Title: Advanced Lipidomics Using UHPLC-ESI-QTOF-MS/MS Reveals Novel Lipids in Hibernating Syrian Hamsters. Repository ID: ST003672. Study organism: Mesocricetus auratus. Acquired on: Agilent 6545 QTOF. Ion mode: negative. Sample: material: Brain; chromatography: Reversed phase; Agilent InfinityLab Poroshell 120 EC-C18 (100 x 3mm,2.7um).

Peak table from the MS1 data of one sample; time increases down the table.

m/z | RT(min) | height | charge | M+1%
412.2727 | 0.99 | 8.3e2 | - | -
215.1648 | 0.99 | 8.0e2 | - | -
467.2635 | 0.99 | 8.0e2 | - | -
608.3190 | 0.99 | 8.0e2 | - | -
387.2735 | 0.99 | 8.0e2 | - | -
524.2643 | 0.99 | 7.7e2 | - | -
227.1646 | 0.99 | 7.7e2 | - | -
423.2382 | 0.99 | 7.7e2 | - | -
493.2783 | 0.99 | 7.6e2 | - | -
594.3041 | 0.99 | 7.6e2 | - | -
445.2838 | 0.99 | 7.4e2 | - | -
555.3121 | 0.99 | 7.3e2 | - | -
363.2520 | 0.99 | 7.0e2 | - | -
383.2803 | 0.99 | 7.0e2 | - | -
463.2953 | 0.99 | 7.0e2 | - | -
427.2699 | 0.99 | 6.9e2 | - | -
286.2092 | 0.99 | 6.8e2 | - | -
497.3100 | 0.99 | 6.8e2 | - | -
399.2370 | 0.99 | 6.8e2 | - | -
263.2021 | 0.99 | 6.6e2 | - | -
265.2166 | 0.99 | 6.6e2 | - | -
408.2764 | 0.99 | 6.2e2 | - | -
405.2289 | 0.99 | 5.7e2 | - | -
539.3207 | 0.99 | 5.6e2 | - | -
329.1733 | 0.99 | 5.5e2 | - | -
407.2418 | 0.99 | 5.5e2 | - | -
115.9201 | 0.99 | 5.5e2 | - | -
441.2835 | 0.99 | 5.1e2 | - | -
265.1804 | 0.99 | 5.0e2 | - | -
365.2325 | 0.99 | 5.0e2 | - | -
485.2753 | 0.99 | 5.0e2 | - | -
403.2311 | 0.99 | 4.9e2 | - | -
323.2223 | 0.99 | 4.9e2 | - | -
253.1806 | 1.00 | 1.5e3 | - | -
375.2210 | 1.00 | 1.5e3 | - | -
399.2701 | 1.00 | 1.3e3 | - | -
237.1856 | 1.00 | 9.3e2 | - | -
325.2373 | 1.00 | 9.3e2 | - | -
461.2879 | 1.00 | 7.5e2 | - | -
301.2371 | 1.00 | 5.4e2 | - | -
